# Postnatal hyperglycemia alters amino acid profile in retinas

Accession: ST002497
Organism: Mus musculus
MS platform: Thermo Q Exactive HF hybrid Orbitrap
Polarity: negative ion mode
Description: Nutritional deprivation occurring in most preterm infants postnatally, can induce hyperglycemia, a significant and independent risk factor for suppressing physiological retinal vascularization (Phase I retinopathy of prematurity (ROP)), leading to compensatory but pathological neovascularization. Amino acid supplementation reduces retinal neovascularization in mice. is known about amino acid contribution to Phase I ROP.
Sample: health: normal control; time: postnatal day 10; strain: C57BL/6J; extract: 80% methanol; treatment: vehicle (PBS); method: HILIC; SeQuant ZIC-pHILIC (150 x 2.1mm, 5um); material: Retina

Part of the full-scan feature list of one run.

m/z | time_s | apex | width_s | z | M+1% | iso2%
372.970 | 1023 | 1.6e4 | 19 | - | - | -
320.268 | 1023 | 1.6e4 | 15 | - | - | -
293.997 | 1024 | 2.0e4 | 26 | - | - | -
679.080 | 1024 | 1.6e4 | 9 | - | - | -
294.993 | 1025 | 5.7e4 | 25 | - | - | -
209.008 | 1025 | 4.0e4 | 13 | - | - | -
478.006 | 1025 | 2.6e4 | 14 | - | - | -
364.014 | 1025 | 2.0e4 | 23 | - | - | -
91.036 | 1025 | 1.9e4 | 66 | - | - | -
320.167 | 1027 | 1.4e5 | 16 | - | - | -
193.023 | 1027 | 5.9e4 | 29 | - | - | -
440.011 | 1027 | 3.2e4 | 25 | - | - | -
190.972 | 1027 | 2.4e4 | 10 | - | - | -
707.079 | 1028 | 4.1e4 | 19 | 1 | 20 | -
98.966 | 1028 | 2.3e4 | 19 | - | - | -
461.993 | 1028 | 1.9e4 | 9 | - | - | -
386.008 | 1029 | 8.5e4 | 12 | 1 | 12 | -
483.985 | 1029 | 2.8e4 | 12 | - | - | -
379.991 | 1029 | 2.6e4 | 15 | - | - | -
407.990 | 1029 | 2.3e4 | 12 | - | - | -
94.962 | 1032 | 2.5e4 | 30 | - | - | -
91.005 | 1032 | 2.0e4 | 20 | - | - | -
174.946 | 1033 | 4.7e4 | 111 | - | - | -
194.905 | 1035 | 1.4e5 | 110 | - | - | -
195.905 | 1035 | 2.0e4 | 112 | - | - | -
235.953 | 1036 | 1.0e5 | 111 | - | - | -
175.024 | 1036 | 2.8e4 | 145 | - | - | -
313.931 | 1036 | 2.2e4 | 105 | - | - | -
94.963 | 1036 | 2.2e4 | 17 | - | - | -
208.934 | 1036 | 2.1e4 | 107 | - | - | -
272.883 | 1036 | 1.8e4 | 78 | - | - | -
93.018 | 1037 | 4.2e4 | 10 | - | - | -
196.928 | 1037 | 2.4e4 | 51 | - | - | -
238.900 | 1041 | 1.6e4 | 103 | - | - | -
124.006 | 1043 | 8.6e4 | 104 | - | - | -
118.941 | 1043 | 6.8e4 | 363 | - | - | -
216.918 | 1043 | 2.0e4 | 80 | - | - | -
254.015 | 1043 | 1.9e4 | 108 | - | - | -
94.963 | 1044 | 2.7e4 | 10 | - | - | -
238.910 | 1044 | 1.5e4 | 67 | - | - | -
224.915 | 1046 | 7.7e4 | 110 | - | - | -
216.928 | 1046 | 2.2e4 | 74 | - | - | -
260.892 | 1047 | 1.8e4 | 83 | - | - | -
232.924 | 1048 | 6.7e4 | 120 | - | - | -
236.921 | 1048 | 2.1e4 | 108 | - | - | -
158.943 | 1050 | 1.1e5 | 111 | - | - | -
93.018 | 1050 | 3.8e4 | 7 | - | - | -
98.966 | 1050 | 2.0e4 | 8 | - | - | -
91.005 | 1050 | 1.6e4 | 22 | - | - | -
213.001 | 1053 | 2.1e4 | 114 | - | - | -
94.996 | 1054 | 2.8e4 | 14 | - | - | -
94.962 | 1055 | 2.8e4 | 10 | - | - | -
194.939 | 1055 | 2.4e4 | 72 | - | - | -
98.966 | 1055 | 2.3e4 | 7 | - | - | -
91.005 | 1055 | 1.7e4 | 7 | - | - | -
133.013 | 1057 | 6.8e4 | 8 | - | - | -
118.950 | 1059 | 3.1e4 | 116 | - | - | -
94.963 | 1059 | 2.8e4 | 15 | - | - | -
171.074 | 1059 | 1.6e4 | 23 | - | - | -
114.935 | 1061 | 6.6e4 | 80 | - | - | -
98.966 | 1064 | 1.9e4 | 7 | - | - | -
93.018 | 1065 | 4.2e4 | 19 | - | - | -
91.037 | 1065 | 1.7e4 | 40 | - | - | -
136.961 | 1066 | 3.1e4 | 111 | - | - | -
94.996 | 1066 | 2.9e4 | 14 | - | - | -
133.013 | 1070 | 6.0e4 | 110 | - | - | -
264.908 | 1070 | 4.0e4 | 107 | - | - | -
134.972 | 1070 | 3.3e4 | 108 | - | - | -
180.951 | 1072 | 2.5e4 | 116 | - | - | -
264.899 | 1073 | 1.6e4 | 107 | - | - | -
94.962 | 1075 | 2.8e4 | 14 | - | - | -
192.919 | 1075 | 2.0e4 | 108 | - | - | -
91.005 | 1075 | 1.7e4 | 14 | - | - | -
93.018 | 1076 | 4.1e4 | 24 | - | - | -
98.966 | 1076 | 2.0e4 | 26 | - | - | -
91.039 | 1076 | 1.7e4 | 42 | - | - | -
106.040 | 1078 | 2.2e4 | 11 | - | - | -
140.965 | 1080 | 3.3e4 | 114 | - | - | -
94.996 | 1080 | 2.8e4 | 17 | - | - | -
449.105 | 1086 | 8.9e4 | 15 | 1 | 18 | -
159.113 | 1086 | 4.5e4 | 22 | 1 | 8 | -
224.048 | 1086 | 3.4e4 | 15 | 2 | 19 | -
471.087 | 1086 | 1.9e4 | 14 | - | - | -
173.957 | 1089 | 7.2e4 | 350 | - | - | -
196.928 | 1091 | 2.1e4 | 24 | - | - | -
153.066 | 1094 | 5.5e4 | 28 | - | - | -
94.996 | 1096 | 2.9e4 | 17 | - | - | -
306.167 | 1098 | 6.8e4 | 22 | - | - | -
94.963 | 1098 | 2.8e4 | 28 | - | - | -
91.005 | 1098 | 1.7e4 | 24 | - | - | -
154.946 | 1100 | 8.5e4 | 85 | - | - | -
98.966 | 1100 | 2.3e4 | 22 | - | - | -
244.166 | 1101 | 3.0e4 | 21 | 1 | 13 | -
158.934 | 1105 | 4.6e4 | 114 | - | - | -
94.996 | 1105 | 2.8e4 | 11 | - | - | -
246.930 | 1108 | 3.0e4 | 105 | - | - | -
268.924 | 1109 | 2.1e4 | 110 | - | - | -
224.906 | 1111 | 3.0e4 | 110 | - | - | -
222.914 | 1114 | 5.6e4 | 107 | - | - | -
323.146 | 1114 | 1.9e4 | 29 | - | - | -
262.907 | 1115 | 3.5e4 | 105 | - | - | -
196.928 | 1115 | 2.1e4 | 14 | - | - | -
91.037 | 1115 | 1.7e4 | 21 | - | - | -
400.868 | 1116 | 1.9e4 | 93 | - | - | -
112.936 | 1118 | 5.9e4 | 14 | - | - | -
180.957 | 1119 | 4.4e4 | 108 | - | - | -
228.931 | 1121 | 1.5e5 | 111 | - | - | -
91.005 | 1121 | 1.6e4 | 11 | - | - | -
328.879 | 1122 | 2.3e4 | 104 | - | - | -
272.922 | 1122 | 1.9e4 | 110 | - | - | -
330.880 | 1122 | 1.6e4 | 100 | - | - | -
156.942 | 1123 | 8.1e4 | 104 | - | - | -
74.993 | 1123 | 4.5e4 | 548 | - | - | -
196.928 | 1125 | 2.1e4 | 28 | - | - | -
194.939 | 1126 | 2.5e4 | 32 | - | - | -
334.896 | 1127 | 3.6e4 | 101 | - | - | -
294.903 | 1129 | 4.7e4 | 107 | - | - | -
94.996 | 1129 | 2.8e4 | 12 | - | - | -
94.996 | 1133 | 2.8e4 | 11 | - | - | -
91.037 | 1133 | 1.7e4 | 17 | - | - | -
154.946 | 1136 | 8.9e4 | 48 | - | - | -
96.976 | 1140 | 8.9e4 | 332 | - | - | -
76.969 | 1141 | 1.0e5 | 564 | - | - | -
194.939 | 1141 | 1.9e4 | 15 | - | - | -
91.005 | 1141 | 1.9e4 | 15 | - | - | -
114.935 | 1143 | 5.6e4 | 262 | - | - | -
93.018 | 1143 | 4.8e4 | 43 | - | - | -
106.040 | 1143 | 1.8e4 | 7 | - | - | -
147.029 | 1144 | 4.1e4 | 15 | - | - | -
94.996 | 1146 | 2.9e4 | 23 | - | - | -
397.019 | 1146 | 1.7e4 | 39 | - | - | -
320.062 | 1146 | 1.6e4 | 27 | - | - | -
154.061 | 1147 | 2.8e4 | 38 | - | - | -
243.081 | 1147 | 1.7e4 | 27 | - | - | -
145.129 | 1148 | 3.1e4 | 17 | - | - | -
170.996 | 1148 | 2.2e4 | 204 | - | - | -
96.984 | 1148 | 2.0e4 | 559 | - | - | -
265.048 | 1148 | 1.6e4 | 26 | - | - | -
265.057 | 1150 | 7.2e4 | 26 | 1 | 7 | -
237.124 | 1150 | 5.5e4 | 254 | - | - | -
93.018 | 1150 | 4.1e4 | 11 | - | - | -
92.024 | 1150 | 3.0e4 | 13 | - | - | -
285.038 | 1150 | 2.3e4 | 29 | - | - | -
287.029 | 1150 | 1.9e4 | 29 | - | - | -
194.868 | 1150 | 1.9e4 | 457 | - | - | -
229.080 | 1151 | 9.2e4 | 30 | 1 | 9 | -
291.055 | 1151 | 6.7e4 | 30 | 1 | 10 | -
251.062 | 1151 | 6.5e4 | 23 | 1 | 9 | -
357.027 | 1151 | 4.9e4 | 34 | - | - | -
287.039 | 1151 | 3.5e4 | 27 | - | - | -
219.066 | 1151 | 3.4e4 | 26 | - | - | -
94.962 | 1151 | 2.9e4 | 11 | - | - | -
203.088 | 1151 | 2.9e4 | 31 | 1 | 12 | -
327.031 | 1151 | 2.4e4 | 34 | - | - | -
91.005 | 1151 | 2.0e4 | 13 | - | - | -
353.178 | 1151 | 1.7e4 | 16 | - | - | -
313.186 | 1152 | 1.1e5 | 27 | 1 | 13 | -
169.097 | 1152 | 5.5e4 | 37 | - | - | -
419.150 | 1152 | 2.3e4 | 19 | - | - | -
241.086 | 1152 | 2.2e4 | 31 | - | - | -
146.094 | 1152 | 2.2e4 | 19 | - | - | -
260.873 | 1154 | 4.0e4 | 21 | - | - | -
98.966 | 1154 | 2.1e4 | 33 | - | - | -
230.075 | 1158 | 4.4e4 | 30 | - | - | -
118.917 | 1158 | 3.7e4 | 26 | - | - | -
92.024 | 1159 | 3.0e4 | 27 | - | - | -
194.939 | 1159 | 1.7e4 | 7 | - | - | -
94.963 | 1160 | 2.7e4 | 15 | - | - | -
91.005 | 1160 | 1.8e4 | 7 | - | - | -
145.066 | 1160 | 1.5e4 | 12 | - | - | -
158.924 | 1162 | 5.8e4 | 18 | - | - | -
98.966 | 1163 | 2.2e4 | 48 | - | - | -
91.039 | 1163 | 2.0e4 | 55 | - | - | -
340.840 | 1164 | 4.2e4 | 18 | - | - | -
362.822 | 1164 | 2.4e4 | 18 | - | - | -
91.037 | 1167 | 2.0e4 | 56 | - | - | -
154.946 | 1168 | 7.6e4 | 10 | - | - | -
93.018 | 1168 | 4.8e4 | 8 | - | - | -
94.996 | 1168 | 2.8e4 | 23 | - | - | -
117.928 | 1175 | 2.4e4 | 43 | - | - | -
93.018 | 1177 | 4.3e4 | 8 | - | - | -
194.939 | 1177 | 2.4e4 | 18 | - | - | -
109.040 | 1181 | 3.6e4 | 40 | - | - | -
174.954 | 1181 | 3.4e4 | 7 | - | - | -
224.915 | 1184 | 5.3e4 | 53 | - | - | -
83.024 | 1184 | 3.2e4 | 93 | - | - | -
264.908 | 1184 | 2.9e4 | 39 | - | - | -
94.963 | 1184 | 2.3e4 | 8 | - | - | -
268.924 | 1184 | 2.2e4 | 41 | - | - | -
400.868 | 1184 | 1.8e4 | 29 | - | - | -
107.035 | 1185 | 5.0e4 | 19 | - | - | -
94.996 | 1185 | 2.6e4 | 8 | - | - | -
132.056 | 1185 | 2.0e4 | 19 | - | - | -
145.051 | 1185 | 1.8e4 | 10 | - | - | -
93.018 | 1186 | 4.2e4 | 10 | - | - | -
91.005 | 1188 | 1.6e4 | 10 | - | - | -
93.018 | 1193 | 4.2e4 | 6 | - | - | -
94.996 | 1193 | 2.8e4 | 14 | - | - | -
398.824 | 1196 | 2.5e4 | 21 | - | - | -
92.024 | 1198 | 3.7e4 | 26 | - | - | -
154.946 | 1200 | 9.4e4 | 41 | - | - | -
94.963 | 1200 | 2.7e4 | 48 | - | - | -
93.018 | 1202 | 4.2e4 | 8 | - | - | -
147.029 | 1202 | 3.3e4 | 67 | - | - | -
94.962 | 1204 | 2.7e4 | 19 | - | - | -
341.043 | 1204 | 2.1e4 | 35 | - | - | -
335.026 | 1204 | 1.6e4 | 30 | - | - | -
174.100 | 1206 | 2.1e4 | 11 | - | - | -
91.005 | 1206 | 1.9e4 | 22 | - | - | -
156.077 | 1206 | 1.7e4 | 23 | - | - | -
347.216 | 1206 | 1.7e4 | 19 | - | - | -
173.062 | 1206 | 1.6e4 | 17 | - | - | -
301.050 | 1207 | 6.9e4 | 32 | - | - | -
93.018 | 1208 | 4.7e4 | 7 | - | - | -
369.198 | 1208 | 3.9e4 | 20 | - | - | -
315.045 | 1208 | 2.2e4 | 30 | - | - | -
379.206 | 1208 | 1.8e4 | 19 | - | - | -
391.180 | 1208 | 1.7e4 | 21 | - | - | -
257.086 | 1210 | 3.7e4 | 28 | 1 | 11 | -
183.114 | 1210 | 2.2e4 | 15 | - | - | -
235.078 | 1211 | 1.0e5 | 30 | 1 | 7 | -
178.059 | 1211 | 3.8e4 | 27 | - | - | -
182.108 | 1211 | 2.4e4 | 24 | - | - | -
91.039 | 1211 | 2.1e4 | 44 | - | - | -
229.061 | 1211 | 1.8e4 | 25 | - | - | -
279.068 | 1212 | 3.3e4 | 31 | - | - | -
293.063 | 1212 | 2.7e4 | 27 | - | - | -
258.082 | 1212 | 2.3e4 | 23 | - | - | -
112.050 | 1214 | 1.1e5 | 332 | - | - | -
205.094 | 1214 | 5.1e4 | 30 | - | - | -
94.996 | 1214 | 2.8e4 | 28 | - | - | -
98.966 | 1214 | 1.9e4 | 19 | - | - | -
138.092 | 1215 | 2.8e4 | 24 | - | - | -
245.087 | 1215 | 2.2e4 | 31 | - | - | -
173.145 | 1215 | 1.7e4 | 21 | - | - | -
174.101 | 1216 | 1.8e4 | 8 | - | - | -
385.033 | 1216 | 1.6e4 | 35 | - | - | -
154.946 | 1218 | 8.0e4 | 5 | - | - | -
118.917 | 1219 | 2.7e4 | 34 | - | - | -
94.962 | 1223 | 2.9e4 | 26 | - | - | -
154.946 | 1224 | 7.9e4 | 35 | - | - | -
313.931 | 1227 | 2.0e4 | 169 | - | - | -
98.966 | 1229 | 1.8e4 | 11 | - | - | -
94.997 | 1233 | 2.2e4 | 8 | - | - | -
187.119 | 1237 | 6.9e4 | 26 | 1 | 8 | -
93.018 | 1241 | 4.8e4 | 8 | - | - | -
94.963 | 1244 | 2.3e4 | 10 | - | - | -
91.006 | 1244 | 1.6e4 | 10 | - | - | -
94.996 | 1247 | 2.7e4 | 14 | - | - | -
91.036 | 1247 | 1.9e4 | 12 | - | - | -
91.039 | 1247 | 1.7e4 | 8 | - | - | -
92.024 | 1248 | 3.3e4 | 181 | - | - | -
93.018 | 1249 | 4.3e4 | 17 | - | - | -
91.039 | 1251 | 2.0e4 | 15 | - | - | -
94.962 | 1255 | 2.7e4 | 15 | - | - | -
194.939 | 1255 | 2.4e4 | 25 | - | - | -
134.972 | 1262 | 3.5e4 | 214 | - | - | -
94.963 | 1262 | 2.2e4 | 7 | - | - | -
154.946 | 1263 | 6.6e4 | 48 | - | - | -
194.939 | 1270 | 2.3e4 | 126 | - | - | -
94.963 | 1277 | 2.2e4 | 8 | - | - | -
107.035 | 1278 | 1.6e4 | 10 | - | - | -
94.997 | 1285 | 2.1e4 | 8 | - | - | -
94.963 | 1288 | 2.3e4 | 4 | - | - | -
147.029 | 1291 | 1.7e4 | 116 | - | - | -
93.018 | 1294 | 4.7e4 | 19 | - | - | -
94.963 | 1296 | 2.6e4 | 10 | - | - | -
91.005 | 1296 | 1.8e4 | 23 | - | - | -
204.913 | 1300 | 2.5e4 | 288 | - | - | -
98.966 | 1300 | 2.1e4 | 291 | - | - | -
94.996 | 1303 | 2.5e4 | 11 | - | - | -
93.018 | 1305 | 4.8e4 | 15 | - | - | -
94.962 | 1310 | 2.5e4 | 8 | - | - | -
91.005 | 1310 | 1.8e4 | 14 | - | - | -
94.996 | 1314 | 2.5e4 | 10 | - | - | -
91.039 | 1314 | 1.9e4 | 12 | - | - | -
91.037 | 1316 | 1.9e4 | 30 | - | - | -
94.996 | 1318 | 2.5e4 | 10 | - | - | -
196.935 | 1321 | 1.9e4 | 188 | - | - | -
156.942 | 1324 | 1.0e5 | 251 | - | - | -
94.963 | 1327 | 2.4e4 | 7 | - | - | -
93.018 | 1328 | 5.4e4 | 10 | - | - | -
91.036 | 1330 | 1.8e4 | 8 | - | - | -
94.996 | 1331 | 2.2e4 | 10 | - | - | -
314.886 | 1331 | 2.0e4 | 144 | - | - | -
94.963 | 1335 | 2.5e4 | 12 | - | - | -
93.018 | 1341 | 4.1e4 | 7 | - | - | -
250.947 | 1341 | 3.1e4 | 176 | - | - | -
93.018 | 1345 | 4.3e4 | 6 | - | - | -
224.906 | 1345 | 3.2e4 | 227 | - | - | -
354.879 | 1345 | 1.7e4 | 119 | - | - | -
154.946 | 1346 | 6.4e4 | 29 | - | - | -
246.930 | 1349 | 3.2e4 | 225 | 1 | 15 | -
406.902 | 1349 | 2.7e4 | 204 | - | - | -
91.005 | 1349 | 1.8e4 | 14 | - | - | -
94.996 | 1352 | 2.6e4 | 12 | - | - | -
93.018 | 1353 | 4.7e4 | 7 | - | - | -
91.036 | 1353 | 1.9e4 | 12 | - | - | -
91.039 | 1354 | 1.8e4 | 10 | - | - | -
222.914 | 1360 | 7.4e4 | 215 | - | - | -
96.976 | 1360 | 7.2e4 | 58 | - | - | -
262.907 | 1360 | 5.3e4 | 220 | - | - | -
93.018 | 1360 | 4.5e4 | 7 | - | - | -
172.969 | 1360 | 3.9e4 | 225 | - | - | -
328.925 | 1360 | 3.4e4 | 175 | - | - | -
91.005 | 1361 | 1.8e4 | 17 | - | - | -
180.957 | 1363 | 4.4e4 | 213 | - | - | -
94.963 | 1363 | 2.5e4 | 18 | - | - | -
254.919 | 1365 | 3.2e4 | 185 | - | - | -
91.006 | 1368 | 1.6e4 | 7 | - | - | -
93.018 | 1372 | 4.6e4 | 12 | - | - | -
94.996 | 1372 | 2.5e4 | 22 | - | - | -
194.952 | 1374 | 2.0e4 | 198 | - | - | -
91.039 | 1378 | 2.3e4 | 23 | - | - | -
91.037 | 1378 | 1.9e4 | 22 | - | - | -
93.018 | 1381 | 4.8e4 | 10 | - | - | -
106.040 | 1386 | 3.3e4 | 25 | - | - | -
146.965 | 1388 | 1.1e5 | 237 | - | - | -
94.962 | 1388 | 2.3e4 | 21 | - | - | -
91.005 | 1388 | 2.0e4 | 19 | - | - | -
328.879 | 1392 | 4.4e4 | 221 | - | - | -
264.899 | 1392 | 2.2e4 | 223 | - | - | -
93.018 | 1393 | 4.9e4 | 7 | - | - | -
94.963 | 1393 | 2.3e4 | 11 | - | - | -
94.996 | 1394 | 2.1e4 | 14 | - | - | -
114.935 | 1396 | 4.4e4 | 25 | - | - | -
93.018 | 1400 | 4.9e4 | 18 | - | - | -
91.037 | 1400 | 1.9e4 | 22 | - | - | -
92.024 | 1401 | 2.8e4 | 24 | - | - | -
94.996 | 1401 | 2.3e4 | 11 | - | - | -
228.934 | 1406 | 1.6e4 | 10 | - | - | -
94.963 | 1410 | 2.3e4 | 21 | - | - | -
156.907 | 1415 | 1.1e5 | 28 | 1 | 20 | 29
160.909 | 1417 | 3.5e4 | 24 | - | - | -
200.898 | 1418 | 1.9e4 | 24 | - | - | -
370.873 | 1421 | 1.9e4 | 90 | - | - | -
93.018 | 1422 | 5.4e4 | 17 | - | - | -
394.851 | 1424 | 2.5e4 | 94 | - | - | -
94.996 | 1425 | 2.4e4 | 33 | - | - | -
91.039 | 1426 | 2.0e4 | 8 | - | - | -
91.005 | 1429 | 1.9e4 | 12 | - | - | -
244.905 | 1430 | 2.1e4 | 185 | - | - | -
91.039 | 1433 | 2.5e4 | 7 | - | - | -
93.018 | 1435 | 5.2e4 | 14 | - | - | -
434.843 | 1435 | 1.8e4 | 78 | - | - | -
258.909 | 1435 | 1.6e4 | 67 | - | - | -
228.934 | 1439 | 2.0e4 | 11 | - | - | -
310.877 | 1439 | 2.0e4 | 116 | - | - | -
238.913 | 1439 | 1.9e4 | 68 | - | - | -
436.844 | 1439 | 1.7e4 | 68 | - | - | -
291.895 | 1440 | 5.1e4 | 64 | - | - | -
344.877 | 1440 | 4.6e4 | 45 | - | - | -
416.842 | 1440 | 1.8e4 | 65 | - | - | -
350.870 | 1440 | 1.6e4 | 46 | - | - | -
94.963 | 1441 | 2.2e4 | 12 | - | - | -
353.888 | 1443 | 2.3e4 | 51 | - | - | -
100.966 | 1443 | 2.2e4 | 14 | - | - | -
91.005 | 1443 | 2.1e4 | 12 | - | - | -
311.891 | 1446 | 3.6e4 | 64 | - | - | -
250.920 | 1446 | 1.9e4 | 61 | - | - | -
376.865 | 1446 | 1.6e4 | 27 | - | - | -
303.903 | 1447 | 2.3e4 | 57 | - | - | -
94.963 | 1447 | 2.1e4 | 11 | - | - | -
373.885 | 1447 | 1.8e4 | 35 | - | - | -
364.873 | 1448 | 4.1e4 | 61 | - | - | -
397.859 | 1448 | 3.2e4 | 28 | - | - | -
106.040 | 1448 | 3.2e4 | 15 | - | - | -
450.842 | 1448 | 2.8e4 | 28 | - | - | -
356.885 | 1448 | 2.1e4 | 40 | - | - | -
336.889 | 1448 | 2.0e4 | 43 | 2 | 27 | -
94.997 | 1448 | 2.0e4 | 15 | - | - | -
408.855 | 1448 | 1.9e4 | 30 | - | - | -
417.855 | 1450 | 2.9e4 | 41 | - | - | -
385.866 | 1450 | 2.0e4 | 16 | - | - | -
503.824 | 1450 | 1.7e4 | 24 | - | - | -
409.867 | 1451 | 1.7e4 | 31 | - | - | -
355.873 | 1453 | 1.8e4 | 31 | - | - | -
462.849 | 1453 | 1.6e4 | 16 | - | - | -
101.023 | 1454 | 2.3e4 | 16 | - | - | -
91.005 | 1454 | 2.0e4 | 7 | - | - | -
93.018 | 1455 | 5.4e4 | 17 | - | - | -
94.963 | 1458 | 2.2e4 | 57 | - | - | -
100.966 | 1460 | 8.2e4 | 11 | - | - | -
368.884 | 1460 | 2.5e4 | 40 | - | - | -
91.005 | 1460 | 2.4e4 | 41 | - | - | -
473.859 | 1462 | 2.5e4 | 35 | - | - | -
106.040 | 1463 | 6.3e4 | 6 | - | - | -
632.793 | 1465 | 5.8e4 | 36 | - | - | -
101.980 | 1465 | 5.2e4 | 53 | - | - | -
93.018 | 1466 | 5.6e4 | 13 | - | - | -
118.917 | 1466 | 1.6e4 | 11 | - | - | -
114.935 | 1467 | 4.5e4 | 158 | - | - | -
101.002 | 1468 | 1.0e5 | 11 | - | - | -
771.744 | 1470 | 4.8e4 | 30 | - | - | -
348.387 | 1470 | 4.6e4 | 41 | - | - | -
348.888 | 1470 | 3.5e4 | 36 | - | - | -
877.709 | 1470 | 3.3e4 | 24 | - | - | -
145.007 | 1470 | 2.7e4 | 24 | - | - | -
860.048 | 1470 | 2.5e4 | 16 | - | - | -
295.405 | 1470 | 2.5e4 | 15 | - | - | -
